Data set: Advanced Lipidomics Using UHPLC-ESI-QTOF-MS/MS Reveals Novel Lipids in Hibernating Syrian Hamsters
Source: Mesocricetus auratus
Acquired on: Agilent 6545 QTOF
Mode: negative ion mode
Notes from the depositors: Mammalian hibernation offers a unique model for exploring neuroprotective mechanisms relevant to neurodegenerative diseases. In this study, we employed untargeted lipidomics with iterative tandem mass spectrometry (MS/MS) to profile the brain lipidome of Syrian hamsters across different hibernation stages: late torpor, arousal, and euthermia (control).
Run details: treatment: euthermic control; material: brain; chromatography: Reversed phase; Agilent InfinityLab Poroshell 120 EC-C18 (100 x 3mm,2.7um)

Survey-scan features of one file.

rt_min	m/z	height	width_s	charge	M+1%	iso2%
8.73	884.607	4.6e3	8	1	52	-
8.73	966.609	2.1e3	8	1	64	27
8.73	1034.789	1.1e3	8	1	68	-
8.73	1048.805	9.0e2	6	1	54	-
8.74	788.586	4.0e3	6	1	42	-
8.74	988.592	1.5e3	8	1	60	-
8.74	881.528	1.3e3	12	-	-	-
8.74	810.596	8.5e2	9	-	-	-
8.74	787.587	8.5e2	8	-	-	-
8.75	813.571	2.7e3	10	1	51	21
8.75	824.585	2.0e3	10	-	-	-
8.75	768.580	9.0e2	10	-	-	-
8.75	976.525	8.1e2	13	-	-	-
8.76	826.551	8.8e2	10	-	-	-
8.77	825.582	1.1e3	11	1	45	-
8.78	904.617	2.1e3	9	1	60	-
8.78	846.524	1.6e3	9	-	-	-
8.78	160.934	7.8e2	29	-	-	-
8.79	928.525	7.8e2	12	-	-	-
8.79	913.533	7.4e2	8	-	-	-
8.80	116.972	8.7e2	14	-	-	-
8.81	223.019	1.4e3	25	-	-	-
8.81	831.528	1.2e3	12	-	-	-
8.81	847.530	9.8e2	9	-	-	-
8.81	850.594	8.4e2	16	1	69	-
8.83	168.971	4.3e3	71	-	-	-
8.83	830.520	2.0e3	14	-	-	-
8.83	102.965	1.6e3	34	-	-	-
8.85	116.928	2.4e3	61	-	-	-
8.85	180.939	9.2e2	43	-	-	-
8.86	941.003	4.6e3	101	-	-	-
8.86	471.279	1.1e3	60	-	-	-
8.86	912.522	1.0e3	14	-	-	-
8.86	696.487	8.2e2	9	-	-	-
8.86	130.943	7.6e2	10	-	-	-
8.87	1050.523	1.7e3	8	-	-	-
8.87	167.975	1.3e3	58	-	-	-
8.87	131.034	1.3e3	46	-	-	-
8.87	888.522	1.1e3	9	-	-	-
8.87	497.435	1.0e3	9	-	-	-
8.87	868.471	7.9e2	6	-	-	-
8.88	622.271	1.5e3	8	-	-	-
8.88	540.268	1.1e3	7	-	-	-
8.88	600.288	9.8e2	8	-	-	-
8.88	582.368	9.5e2	57	-	-	-
8.88	1132.525	8.6e2	8	1	57	-
8.89	622.519	6.2e3	8	1	48	12
8.89	968.521	2.8e3	8	1	62	23
8.89	621.523	1.8e3	7	-	-	-
8.89	781.519	1.1e3	11	-	-	-
8.89	704.273	9.6e2	8	-	-	-
8.89	618.428	9.5e2	7	-	-	-
8.90	700.517	1.4e3	12	-	-	-
8.90	807.498	1.2e3	8	-	-	-
8.90	668.455	8.7e2	7	-	-	-
8.90	820.774	8.1e2	7	1	73	-
8.91	728.522	1.4e3	11	1	46	-
8.91	158.974	1.4e3	24	-	-	-
8.91	1051.527	1.0e3	8	1	53	-
8.91	102.973	9.3e2	9	-	-	-
8.91	682.291	8.2e2	7	-	-	-
8.91	820.490	7.9e2	7	-	-	-
8.91	780.471	7.4e2	8	1	61	-
8.91	752.522	3.5e3	9	1	42	-
8.91	826.595	1.8e3	9	-	-	-
8.91	178.944	1.0e3	3	-	-	-
8.91	223.022	1.0e3	8	-	-	-
8.91	994.523	7.9e2	12	-	-	-
8.91	831.592	7.9e2	11	-	-	-
8.92	780.515	2.1e3	9	-	-	-
8.92	132.922	9.4e2	64	-	-	-
8.95	831.510	9.2e2	2	-	-	-
8.96	644.502	7.9e2	9	-	-	-
8.97	1117.622	1.6e3	7	-	-	-
8.97	872.540	1.1e3	10	-	-	-
8.98	893.596	2.1e3	7	1	56	-
8.99	765.567	1.7e3	8	-	-	-
8.99	890.599	1.5e3	8	1	49	-
8.99	811.593	1.4e3	8	-	-	-
8.99	624.505	1.2e3	5	1	46	-
8.99	975.599	1.1e3	9	1	56	-
8.99	187.060	7.7e2	11	-	-	-
8.99	1057.602	7.4e2	7	1	70	-
8.99	847.568	7.3e2	9	-	-	-
9.00	1035.620	4.1e3	7	1	58	-
9.00	815.606	3.8e3	7	1	48	15
9.00	791.542	3.2e3	10	-	-	-
9.00	172.956	1.0e3	14	-	-	-
9.00	1118.626	9.6e2	6	1	49	-
9.00	979.611	8.3e2	8	-	-	-
9.01	766.539	2.8e3	10	-	-	-
9.01	747.527	1.8e3	12	-	-	-
9.01	897.608	1.7e3	7	1	52	-
9.01	842.591	1.3e3	11	-	-	-
9.01	726.506	1.1e3	8	-	-	-
9.01	101.060	8.9e2	13	-	-	-
9.02	814.605	1.1e3	7	-	-	-
9.02	715.574	1.0e3	7	-	-	-
9.02	174.953	9.7e2	8	-	-	-
9.03	767.546	1.4e3	10	-	-	-
